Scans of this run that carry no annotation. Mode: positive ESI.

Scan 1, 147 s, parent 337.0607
top (above 50% of base peak): [203.107 204.063 217.103 247.132 279.163]
high (15-50%): [175.094 233.096 291.124]
mid (4-15%): [132.059 138.109 146.071 221.087 275.134 293.142]

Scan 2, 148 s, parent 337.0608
top (above 50% of base peak): [203.138 204.068 217.121 247.129 279.174]
high (15-50%): [175.121 233.128 291.173]
mid (4-15%): [132.079 138.142 146.091 178.073 221.114 275.159 293.196]

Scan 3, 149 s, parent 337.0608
top (above 50% of base peak): [203.070 204.029 217.079 247.120 279.120]
high (15-50%): [175.057 233.091]
mid (4-15%): [132.031 138.093 178.022 221.062 275.143 291.096 293.163]

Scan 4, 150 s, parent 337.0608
top (above 50% of base peak): [203.114 204.046 217.119 247.118 279.143]
high (15-50%): [175.096 233.134 291.108]
mid (4-15%): [132.075 138.121 146.089 178.065 221.105 247.724 275.145 293.167]

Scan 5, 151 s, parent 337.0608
top (above 50% of base peak): [203.089 204.002 217.060 247.097 279.103]
high (15-50%): [175.061 233.043 291.086]
mid (4-15%): [132.021 138.084 146.045 178.020 221.078 275.110 293.115]

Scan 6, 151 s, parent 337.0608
top (above 50% of base peak): [203.097 204.049 217.085 247.120 279.141]
high (15-50%): [175.069 233.086 291.120]
mid (4-15%): [132.050 138.114 146.065 178.150 221.083 275.135 293.178]

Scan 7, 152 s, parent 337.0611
top (above 50% of base peak): [203.103 204.034 217.096 247.135 279.146]
high (15-50%): [175.082 233.101 291.136]
mid (4-15%): [132.080 138.098 146.073 160.103 178.041 221.103 275.144 293.169]

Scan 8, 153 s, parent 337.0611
top (above 50% of base peak): [203.124 204.058 217.113 247.149 279.141]
high (15-50%): [175.082 233.114 291.136]
mid (4-15%): [132.074 138.123 178.056 221.106 275.155 293.147]

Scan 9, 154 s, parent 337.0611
top (above 50% of base peak): [203.155 204.061 217.101 247.150 279.147]
high (15-50%): [175.116 233.111 291.132]
mid (4-15%): [132.073 138.141 146.037 221.110 275.145 293.169]

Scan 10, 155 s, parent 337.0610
top (above 50% of base peak): [203.116 204.053 217.100 247.130 279.172]
high (15-50%): [175.102 233.121]
mid (4-15%): [132.125 138.117 146.075 178.052 221.105 275.132 291.121 293.147]

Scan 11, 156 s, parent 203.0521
top (above 50% of base peak): [143.091 185.129]
high (15-50%): [118.060 157.048 158.088 159.074 161.142 172.145 175.085]
mid (4-15%): [83.100 88.122 113.112 114.156 125.128 131.033 132.138 150.094 167.055 171.167 176.128 186.121 188.115]

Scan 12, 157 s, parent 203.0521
top (above 50% of base peak): [143.122 185.044]
high (15-50%): [100.132 116.148 133.177 157.046 158.151 159.126 160.146 161.175 172.158 175.199]
mid (4-15%): [88.114 93.060 113.053 114.107 116.989 130.103 131.127 132.137 135.037 150.068 171.129 176.038 184.073 186.189]

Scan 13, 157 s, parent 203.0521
top (above 50% of base peak): [185.143]
high (15-50%): [113.120 116.149 118.158 133.111 142.999 158.150 159.137 160.188 172.201 175.048 186.127]
mid (4-15%): [115.148 131.134 135.138 147.100 150.091 161.084 170.984 173.151]

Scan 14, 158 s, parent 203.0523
top (above 50% of base peak): [185.054]
high (15-50%): [116.147 118.072 133.131 143.085 157.094 158.169 161.173 172.135 174.940]
mid (4-15%): [88.107 126.165 129.105 131.113 135.056 139.031 147.145 150.036 159.139 160.154 167.049 170.938 186.160]

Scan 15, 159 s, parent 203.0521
top (above 50% of base peak): [185.047]
high (15-50%): [100.103 116.121 118.088 129.114 143.077 157.019 158.153 159.071 172.135 175.102 186.032]
mid (4-15%): [81.078 83.040 105.056 117.111 125.119 126.111 130.124 135.108 146.097 156.187 160.180 161.184 171.014 173.031 188.043 196.140]

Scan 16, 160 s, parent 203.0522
top (above 50% of base peak): [143.047 185.084]
high (15-50%): [100.137 118.144 125.070 129.059 133.157 157.025 158.187 159.075 160.148 161.088 172.171 175.070]
mid (4-15%): [72.065 88.099 109.123 114.067 115.136 131.161 145.106 147.186 149.198 173.158 176.925 186.156]

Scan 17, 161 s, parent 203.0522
top (above 50% of base peak): [185.101]
high (15-50%): [100.112 116.106 118.073 133.109 143.138 157.115 158.158 159.068 172.159]
mid (4-15%): [88.017 111.023 113.085 126.170 129.170 130.141 131.093 135.047 146.183 147.170 160.136 161.073 166.986 171.202 173.113 175.133 186.229 187.147]

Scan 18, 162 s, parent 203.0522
top (above 50% of base peak): [143.147 158.131 185.126]
high (15-50%): [113.137 116.090 118.144 126.158 133.123 150.110 157.130 159.167 160.121 161.184 175.007 186.077]
mid (4-15%): [72.064 105.146 111.133 129.140 131.152 132.126 135.165 140.141 145.097 146.004 155.050 163.008 172.195 188.082 189.011]

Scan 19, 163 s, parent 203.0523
top (above 50% of base peak): [185.049]
high (15-50%): [116.124 133.045 135.026 143.052 157.110 158.129 159.112 172.163 175.035]
mid (4-15%): [125.111 126.126 129.076 146.150 150.116 160.077 161.161 171.093]

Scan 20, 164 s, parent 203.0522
top (above 50% of base peak): [143.050 185.093]
high (15-50%): [118.101 129.114 157.160 158.170 159.034 161.173 172.184 175.109]
mid (4-15%): [113.088 135.066 139.128 150.189 160.109 167.114 171.079 173.141 183.110 186.146]

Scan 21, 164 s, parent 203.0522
top (above 50% of base peak): [185.082]
high (15-50%): [133.113 143.096 156.893 158.119 175.050]
mid (4-15%): [88.040 113.134 115.095 118.129 125.164 135.150 139.069 147.128 150.057 159.051 160.120 171.154 172.187 186.144]

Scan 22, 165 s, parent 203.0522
top (above 50% of base peak): [185.103]
high (15-50%): [118.128 125.037 133.125 143.161 147.159 157.134 158.170 160.188 175.126]
mid (4-15%): [109.142 113.070 114.150 119.127 121.126 135.028 150.176 171.122 173.144 186.077 188.052]

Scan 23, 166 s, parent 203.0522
top (above 50% of base peak): [185.080]
high (15-50%): [116.090 143.109 157.069 172.116 175.073]
mid (4-15%): [113.131 118.107 129.134 130.109 131.095 147.158 150.055 158.145 159.110 159.950 170.838 173.123 186.140]

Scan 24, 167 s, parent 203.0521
top (above 50% of base peak): [185.094]
high (15-50%): [100.100 129.158 133.131 143.049 157.022 159.162 171.149 172.152 175.073]
mid (4-15%): [105.137 107.139 115.102 131.071 135.130 141.164 147.183 150.126 160.071 161.137 186.065]

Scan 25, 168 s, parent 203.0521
top (above 50% of base peak): [185.067]
high (15-50%): [116.152 126.143 143.075 157.041 158.060 159.126 172.141 175.119]
mid (4-15%): [117.949 129.117 130.134 131.117 133.171 135.135 150.088 156.156 160.166 161.179 171.078 186.150]

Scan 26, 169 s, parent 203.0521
top (above 50% of base peak): [100.084 185.137]
high (15-50%): [116.151 118.022 143.106 157.107 158.173 171.081 172.087 175.061]
mid (4-15%): [113.084 115.068 119.133 129.146 131.094 133.118 135.118 147.142 150.033 159.080 160.079 161.179 173.006 186.127 188.042]

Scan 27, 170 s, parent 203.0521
top (above 50% of base peak): [185.080]
high (15-50%): [100.135 143.017 172.108 175.134]
mid (4-15%): [83.110 109.130 113.006 116.079 121.143 129.117 130.157 131.115 145.148 150.137 156.932 158.160 159.124 160.205 171.142 186.203]

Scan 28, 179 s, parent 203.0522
top (above 50% of base peak): [175.032 185.082]
high (15-50%): [116.069 118.006 143.122 150.073 157.078 158.181 159.079 172.138]
mid (4-15%): [113.125 117.157 123.101 131.144 145.116 160.112 161.042 170.178 171.155 173.172 186.118]

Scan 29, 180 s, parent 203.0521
top (above 50% of base peak): [185.071]
high (15-50%): [116.123 131.143 133.143 143.137 156.969 158.106 159.091 161.096 172.107 175.149]
mid (4-15%): [119.153 135.031 146.095 150.156 160.162 171.154 184.201 186.066]

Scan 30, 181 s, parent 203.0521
top (above 50% of base peak): [185.118]
high (15-50%): [131.127 133.136 143.017 147.134 157.061 159.038 172.148 175.211]
mid (4-15%): [83.059 88.055 121.122 126.164 129.169 135.097 145.085 150.151 161.165 170.996 186.104]

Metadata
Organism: Homo sapiens
MS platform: LTQ Orbitrap Velos (Thermo Scientific)
Study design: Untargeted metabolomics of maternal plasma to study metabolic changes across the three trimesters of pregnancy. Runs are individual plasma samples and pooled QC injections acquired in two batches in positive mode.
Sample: material: maternal plasma
Title: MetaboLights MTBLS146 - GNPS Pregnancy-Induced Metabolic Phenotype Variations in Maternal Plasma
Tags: Homo sapiens
